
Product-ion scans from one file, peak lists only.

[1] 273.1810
DOMINANT, >30%:
133.103	150.130	192.140	223.181
INTERMEDIATE, 10-30%:
91.055	105.071
